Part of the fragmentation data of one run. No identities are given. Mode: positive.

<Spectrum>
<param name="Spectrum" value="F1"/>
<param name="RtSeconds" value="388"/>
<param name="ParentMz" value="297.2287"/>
<peaks>
<pt productMz="80.915" i="11.5"/>
<pt productMz="85.071" i="11.1"/>
<pt productMz="95.057" i="12.2"/>
<pt productMz="115.044" i="11.5"/>
<pt productMz="164.991" i="17.0"/>
<pt productMz="209.105" i="12.8"/>
<pt productMz="232.911" i="14.6"/>
<pt productMz="255.182" i="13.2"/>
<pt productMz="263.825" i="16.7"/>
<pt productMz="297.228" i="100.0"/>
</peaks>
</Spectrum>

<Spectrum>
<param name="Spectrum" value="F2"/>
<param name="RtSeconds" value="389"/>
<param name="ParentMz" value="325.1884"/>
<peaks>
<pt productMz="80.916" i="9.7"/>
<pt productMz="97.037" i="9.7"/>
<pt productMz="132.856" i="8.2"/>
<pt productMz="213.128" i="9.4"/>
<pt productMz="226.895" i="9.4"/>
<pt productMz="240.789" i="9.2"/>
<pt productMz="245.141" i="8.7"/>
<pt productMz="272.093" i="9.7"/>
<pt productMz="279.187" i="10.1"/>
<pt productMz="325.186" i="100.0"/>
</peaks>
</Spectrum>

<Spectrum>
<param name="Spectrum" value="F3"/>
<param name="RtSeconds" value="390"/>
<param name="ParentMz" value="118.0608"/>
<peaks>
<pt productMz="76.007" i="10.3"/>
<pt productMz="118.060" i="100.0"/>
</peaks>
</Spectrum>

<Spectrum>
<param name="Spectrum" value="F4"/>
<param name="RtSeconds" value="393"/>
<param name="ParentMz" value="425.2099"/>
<peaks>
<pt productMz="141.073" i="7.3"/>
<pt productMz="191.015" i="6.4"/>
<pt productMz="226.931" i="11.7"/>
<pt productMz="294.956" i="6.9"/>
<pt productMz="295.934" i="6.9"/>
<pt productMz="297.143" i="6.9"/>
<pt productMz="365.182" i="11.0"/>
<pt productMz="365.808" i="6.7"/>
<pt productMz="397.909" i="6.4"/>
<pt productMz="425.212" i="100.0"/>
</peaks>
</Spectrum>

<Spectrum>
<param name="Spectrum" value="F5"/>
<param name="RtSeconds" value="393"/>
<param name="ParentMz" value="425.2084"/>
<peaks>
<pt productMz="82.914" i="6.2"/>
<pt productMz="171.014" i="5.7"/>
<pt productMz="324.326" i="8.5"/>
<pt productMz="329.896" i="5.9"/>
<pt productMz="332.981" i="5.3"/>
<pt productMz="365.175" i="8.8"/>
<pt productMz="369.141" i="14.2"/>
<pt productMz="394.465" i="5.9"/>
<pt productMz="423.204" i="9.5"/>
<pt productMz="425.210" i="100.0"/>
</peaks>
</Spectrum>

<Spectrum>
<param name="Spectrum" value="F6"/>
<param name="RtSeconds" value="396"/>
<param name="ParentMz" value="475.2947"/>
<peaks>
<pt productMz="114.045" i="14.6"/>
<pt productMz="172.976" i="13.7"/>
<pt productMz="198.032" i="12.5"/>
<pt productMz="251.037" i="40.6"/>
<pt productMz="307.100" i="58.8"/>
<pt productMz="363.163" i="65.2"/>
<pt productMz="419.228" i="100.0"/>
<pt productMz="420.228" i="21.0"/>
<pt productMz="473.241" i="18.6"/>
<pt productMz="475.292" i="47.9"/>
</peaks>
</Spectrum>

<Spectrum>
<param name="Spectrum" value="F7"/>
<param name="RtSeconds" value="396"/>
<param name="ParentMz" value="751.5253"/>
<peaks>
<pt productMz="228.081" i="11.8"/>
<pt productMz="274.898" i="11.8"/>
<pt productMz="319.190" i="12.2"/>
<pt productMz="399.144" i="11.8"/>
<pt productMz="444.933" i="14.2"/>
<pt productMz="468.135" i="15.3"/>
<pt productMz="537.349" i="11.8"/>
<pt productMz="554.370" i="12.2"/>
<pt productMz="635.196" i="12.2"/>
<pt productMz="751.522" i="100.0"/>
</peaks>
</Spectrum>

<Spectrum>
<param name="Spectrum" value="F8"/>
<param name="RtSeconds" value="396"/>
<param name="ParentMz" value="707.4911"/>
<peaks>
<pt productMz="84.930" i="13.7"/>
<pt productMz="133.022" i="11.3"/>
<pt productMz="181.064" i="9.4"/>
<pt productMz="245.850" i="9.8"/>
<pt productMz="297.153" i="8.9"/>
<pt productMz="348.974" i="9.6"/>
<pt productMz="535.831" i="8.9"/>
<pt productMz="644.031" i="12.0"/>
<pt productMz="646.896" i="10.3"/>
<pt productMz="707.494" i="100.0"/>
</peaks>
</Spectrum>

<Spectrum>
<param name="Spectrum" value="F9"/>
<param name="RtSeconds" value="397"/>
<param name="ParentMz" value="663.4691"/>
<peaks>
<pt productMz="139.048" i="5.5"/>
<pt productMz="262.910" i="7.0"/>
<pt productMz="309.895" i="6.3"/>
<pt productMz="421.115" i="5.5"/>
<pt productMz="462.475" i="5.2"/>
<pt productMz="555.973" i="5.2"/>
<pt productMz="600.018" i="5.1"/>
<pt productMz="619.709" i="5.5"/>
<pt productMz="644.294" i="5.2"/>
<pt productMz="663.465" i="100.0"/>
</peaks>
</Spectrum>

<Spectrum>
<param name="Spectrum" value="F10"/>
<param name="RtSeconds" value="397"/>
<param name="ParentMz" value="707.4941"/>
<peaks>
<pt productMz="165.052" i="6.7"/>
<pt productMz="266.820" i="8.0"/>
<pt productMz="401.210" i="5.6"/>
<pt productMz="425.852" i="5.2"/>
<pt productMz="498.804" i="5.7"/>
<pt productMz="502.829" i="5.4"/>
<pt productMz="592.460" i="5.4"/>
<pt productMz="600.232" i="6.5"/>
<pt productMz="705.372" i="5.4"/>
<pt productMz="707.497" i="100.0"/>
</peaks>
</Spectrum>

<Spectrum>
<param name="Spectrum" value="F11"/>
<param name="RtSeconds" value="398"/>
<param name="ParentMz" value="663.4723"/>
<peaks>
<pt productMz="99.960" i="4.5"/>
<pt productMz="148.877" i="4.2"/>
<pt productMz="174.855" i="4.7"/>
<pt productMz="299.054" i="5.6"/>
<pt productMz="329.242" i="4.1"/>
<pt productMz="417.891" i="4.1"/>
<pt productMz="428.972" i="4.0"/>
<pt productMz="555.984" i="4.2"/>
<pt productMz="602.002" i="4.9"/>
<pt productMz="663.467" i="100.0"/>
</peaks>
</Spectrum>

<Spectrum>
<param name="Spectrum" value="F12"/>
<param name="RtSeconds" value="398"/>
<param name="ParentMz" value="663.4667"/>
<peaks>
<pt productMz="252.880" i="5.9"/>
<pt productMz="302.143" i="6.3"/>
<pt productMz="363.229" i="5.7"/>
<pt productMz="457.751" i="7.0"/>
<pt productMz="510.065" i="6.7"/>
<pt productMz="539.941" i="5.4"/>
<pt productMz="606.980" i="5.2"/>
<pt productMz="617.029" i="9.9"/>
<pt productMz="634.057" i="5.6"/>
<pt productMz="663.469" i="100.0"/>
</peaks>
</Spectrum>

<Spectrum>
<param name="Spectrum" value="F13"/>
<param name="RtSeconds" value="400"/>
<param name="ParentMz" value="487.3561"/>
<peaks>
<pt productMz="109.078" i="6.4"/>
<pt productMz="140.987" i="4.1"/>
<pt productMz="166.034" i="3.6"/>
<pt productMz="201.096" i="3.8"/>
<pt productMz="330.939" i="3.8"/>
<pt productMz="362.267" i="5.3"/>
<pt productMz="389.760" i="4.1"/>
<pt productMz="425.034" i="4.4"/>
<pt productMz="466.208" i="3.6"/>
<pt productMz="487.355" i="100.0"/>
</peaks>
</Spectrum>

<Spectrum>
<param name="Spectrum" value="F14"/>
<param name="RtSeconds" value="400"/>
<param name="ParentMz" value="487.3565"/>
<peaks>
<pt productMz="168.999" i="3.9"/>
<pt productMz="182.068" i="3.2"/>
<pt productMz="244.024" i="3.0"/>
<pt productMz="343.208" i="3.1"/>
<pt productMz="361.180" i="4.5"/>
<pt productMz="401.038" i="3.1"/>
<pt productMz="405.076" i="3.3"/>
<pt productMz="426.862" i="3.4"/>
<pt productMz="429.188" i="3.5"/>
<pt productMz="487.357" i="100.0"/>
</peaks>
</Spectrum>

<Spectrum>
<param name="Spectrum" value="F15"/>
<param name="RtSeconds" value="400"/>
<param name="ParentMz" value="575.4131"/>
<peaks>
<pt productMz="95.058" i="3.9"/>
<pt productMz="99.957" i="8.8"/>
<pt productMz="170.074" i="4.3"/>
<pt productMz="269.063" i="4.2"/>
<pt productMz="291.209" i="4.6"/>
<pt productMz="293.119" i="4.3"/>
<pt productMz="314.989" i="4.0"/>
<pt productMz="427.307" i="4.0"/>
<pt productMz="573.468" i="5.0"/>
<pt productMz="575.414" i="100.0"/>
</peaks>
</Spectrum>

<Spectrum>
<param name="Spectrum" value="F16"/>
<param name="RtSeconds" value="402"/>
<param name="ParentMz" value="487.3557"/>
<peaks>
<pt productMz="158.943" i="2.8"/>
<pt productMz="242.925" i="2.7"/>
<pt productMz="244.022" i="2.2"/>
<pt productMz="248.826" i="1.8"/>
<pt productMz="330.742" i="1.7"/>
<pt productMz="334.786" i="1.8"/>
<pt productMz="381.102" i="1.8"/>
<pt productMz="427.135" i="2.0"/>
<pt productMz="485.251" i="2.1"/>
<pt productMz="487.357" i="100.0"/>
</peaks>
</Spectrum>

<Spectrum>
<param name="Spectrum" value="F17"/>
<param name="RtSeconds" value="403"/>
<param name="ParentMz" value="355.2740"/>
<peaks>
<pt productMz="79.022" i="12.4"/>
<pt productMz="96.967" i="10.3"/>
<pt productMz="150.045" i="12.4"/>
<pt productMz="256.996" i="10.0"/>
<pt productMz="271.141" i="9.8"/>
<pt productMz="281.180" i="10.3"/>
<pt productMz="331.291" i="41.0"/>
<pt productMz="339.291" i="11.5"/>
<pt productMz="353.275" i="13.8"/>
<pt productMz="355.275" i="100.0"/>
</peaks>
</Spectrum>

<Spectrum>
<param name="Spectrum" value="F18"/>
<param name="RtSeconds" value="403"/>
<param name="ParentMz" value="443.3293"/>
<peaks>
<pt productMz="109.078" i="6.9"/>
<pt productMz="165.110" i="6.9"/>
<pt productMz="297.923" i="5.3"/>
<pt productMz="371.103" i="5.3"/>
<pt productMz="373.908" i="5.3"/>
<pt productMz="381.204" i="5.6"/>
<pt productMz="404.971" i="6.9"/>
<pt productMz="422.961" i="5.4"/>
<pt productMz="441.206" i="11.1"/>
<pt productMz="443.332" i="100.0"/>
</peaks>
</Spectrum>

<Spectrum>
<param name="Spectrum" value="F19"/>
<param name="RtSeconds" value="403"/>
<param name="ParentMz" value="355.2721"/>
<peaks>
<pt productMz="101.012" i="8.6"/>
<pt productMz="113.054" i="9.4"/>
<pt productMz="123.089" i="8.4"/>
<pt productMz="179.056" i="9.0"/>
<pt productMz="249.137" i="8.2"/>
<pt productMz="314.291" i="13.1"/>
<pt productMz="331.297" i="14.8"/>
<pt productMz="332.302" i="8.6"/>
<pt productMz="353.170" i="9.0"/>
<pt productMz="355.273" i="100.0"/>
</peaks>
</Spectrum>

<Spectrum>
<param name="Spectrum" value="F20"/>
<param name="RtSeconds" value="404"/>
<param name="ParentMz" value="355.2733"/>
<peaks>
<pt productMz="76.974" i="18.9"/>
<pt productMz="97.073" i="7.9"/>
<pt productMz="111.035" i="19.1"/>
<pt productMz="112.092" i="7.1"/>
<pt productMz="117.048" i="8.3"/>
<pt productMz="288.972" i="8.8"/>
<pt productMz="313.282" i="14.5"/>
<pt productMz="331.295" i="36.5"/>
<pt productMz="332.298" i="9.8"/>
<pt productMz="355.275" i="100.0"/>
</peaks>
</Spectrum>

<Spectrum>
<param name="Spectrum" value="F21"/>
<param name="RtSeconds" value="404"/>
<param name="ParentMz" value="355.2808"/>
<peaks>
<pt productMz="77.976" i="8.8"/>
<pt productMz="123.053" i="15.5"/>
<pt productMz="127.070" i="11.8"/>
<pt productMz="141.054" i="10.5"/>
<pt productMz="165.106" i="11.2"/>
<pt productMz="313.283" i="23.5"/>
<pt productMz="331.294" i="39.1"/>
<pt productMz="332.298" i="15.3"/>
<pt productMz="353.191" i="9.5"/>
<pt productMz="355.276" i="100.0"/>
</peaks>
</Spectrum>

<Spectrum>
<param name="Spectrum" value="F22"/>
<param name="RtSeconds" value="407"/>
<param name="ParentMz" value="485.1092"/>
<peaks>
<pt productMz="80.918" i="2.4"/>
<pt productMz="148.101" i="2.8"/>
<pt productMz="297.131" i="2.8"/>
<pt productMz="299.948" i="2.7"/>
<pt productMz="365.071" i="2.8"/>
<pt productMz="400.803" i="3.0"/>
<pt productMz="427.822" i="2.6"/>
<pt productMz="469.353" i="2.4"/>
<pt productMz="483.251" i="3.3"/>
<pt productMz="485.109" i="100.0"/>
</peaks>
</Spectrum>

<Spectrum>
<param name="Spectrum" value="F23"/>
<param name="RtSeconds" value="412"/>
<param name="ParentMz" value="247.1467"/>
<peaks>
<pt productMz="80.917" i="5.2"/>
<pt productMz="82.993" i="4.8"/>
<pt productMz="124.062" i="100.0"/>
<pt productMz="125.066" i="16.9"/>
<pt productMz="148.060" i="5.0"/>
<pt productMz="181.100" i="5.5"/>
<pt productMz="186.108" i="4.9"/>
<pt productMz="194.109" i="5.6"/>
<pt productMz="206.120" i="7.3"/>
<pt productMz="207.129" i="10.6"/>
</peaks>
</Spectrum>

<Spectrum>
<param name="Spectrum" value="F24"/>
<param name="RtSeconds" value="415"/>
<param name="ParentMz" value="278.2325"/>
<peaks>
<pt productMz="123.015" i="10.3"/>
<pt productMz="149.003" i="27.4"/>
<pt productMz="155.027" i="9.5"/>
<pt productMz="157.007" i="9.0"/>
<pt productMz="205.048" i="10.1"/>
<pt productMz="215.904" i="8.0"/>
<pt productMz="219.121" i="8.3"/>
<pt productMz="232.153" i="9.5"/>
<pt productMz="259.136" i="12.3"/>
<pt productMz="278.233" i="100.0"/>
</peaks>
</Spectrum>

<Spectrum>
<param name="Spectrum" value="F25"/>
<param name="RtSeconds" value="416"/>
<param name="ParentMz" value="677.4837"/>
<peaks>
<pt productMz="181.065" i="13.1"/>
<pt productMz="200.895" i="11.2"/>
<pt productMz="324.737" i="13.4"/>
<pt productMz="351.174" i="12.5"/>
<pt productMz="363.234" i="14.6"/>
<pt productMz="378.898" i="12.2"/>
<pt productMz="477.330" i="12.5"/>
<pt productMz="508.277" i="11.5"/>
<pt productMz="531.915" i="12.2"/>
<pt productMz="677.478" i="100.0"/>
</peaks>
</Spectrum>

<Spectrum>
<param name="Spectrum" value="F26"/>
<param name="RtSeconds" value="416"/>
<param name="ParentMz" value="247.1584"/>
<peaks>
<pt productMz="124.061" i="100.0"/>
<pt productMz="124.093" i="4.3"/>
<pt productMz="125.066" i="13.6"/>
<pt productMz="148.065" i="6.6"/>
<pt productMz="176.079" i="5.2"/>
<pt productMz="203.123" i="12.0"/>
<pt productMz="212.134" i="4.5"/>
<pt productMz="221.134" i="5.3"/>
</peaks>
</Spectrum>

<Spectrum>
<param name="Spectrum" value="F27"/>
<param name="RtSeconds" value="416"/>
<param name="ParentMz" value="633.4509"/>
<peaks>
<pt productMz="170.094" i="8.0"/>
<pt productMz="176.995" i="9.5"/>
<pt productMz="200.994" i="9.3"/>
<pt productMz="311.158" i="8.9"/>
<pt productMz="392.181" i="8.4"/>
<pt productMz="396.081" i="8.9"/>
<pt productMz="403.923" i="7.8"/>
<pt productMz="597.902" i="12.5"/>
<pt productMz="631.440" i="9.5"/>
<pt productMz="633.454" i="100.0"/>
</peaks>
</Spectrum>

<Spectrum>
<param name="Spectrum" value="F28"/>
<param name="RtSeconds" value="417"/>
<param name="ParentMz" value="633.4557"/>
<peaks>
<pt productMz="179.083" i="7.0"/>
<pt productMz="185.038" i="7.4"/>
<pt productMz="274.132" i="10.2"/>
<pt productMz="487.881" i="6.3"/>
<pt productMz="520.193" i="6.3"/>
<pt productMz="526.889" i="7.4"/>
<pt productMz="550.854" i="7.0"/>
<pt productMz="553.946" i="6.3"/>
<pt productMz="572.008" i="6.3"/>
<pt productMz="633.462" i="100.0"/>
</peaks>
</Spectrum>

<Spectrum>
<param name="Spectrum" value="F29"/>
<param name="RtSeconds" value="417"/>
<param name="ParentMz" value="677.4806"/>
<peaks>
<pt productMz="188.937" i="9.3"/>
<pt productMz="258.841" i="9.1"/>
<pt productMz="297.162" i="9.1"/>
<pt productMz="391.835" i="8.8"/>
<pt productMz="412.081" i="9.6"/>
<pt productMz="453.050" i="9.3"/>
<pt productMz="580.160" i="10.1"/>
<pt productMz="596.028" i="10.8"/>
<pt productMz="651.037" i="10.3"/>
<pt productMz="677.481" i="100.0"/>
</peaks>
</Spectrum>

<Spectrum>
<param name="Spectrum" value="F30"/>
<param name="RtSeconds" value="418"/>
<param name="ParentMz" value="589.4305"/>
<peaks>
<pt productMz="123.015" i="6.9"/>
<pt productMz="161.083" i="6.5"/>
<pt productMz="209.099" i="5.3"/>
<pt productMz="288.908" i="5.1"/>
<pt productMz="348.259" i="8.0"/>
<pt productMz="477.555" i="5.4"/>
<pt productMz="499.948" i="5.3"/>
<pt productMz="587.486" i="4.9"/>
<pt productMz="587.555" i="5.7"/>
<pt productMz="589.428" i="100.0"/>
</peaks>
</Spectrum>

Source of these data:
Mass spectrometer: maXis
Study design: Evaluation of a fecal sampling kit by LC-MS, comparing swab storage solutions of 95% versus 100% ethanol. Kit components (swabs, solutions) and solvents were run as blanks alongside human fecal swab samples.
Run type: blank
Project: 20200205 FecalKit LCMS Evaluation
Tags: fecal, swabs
Repository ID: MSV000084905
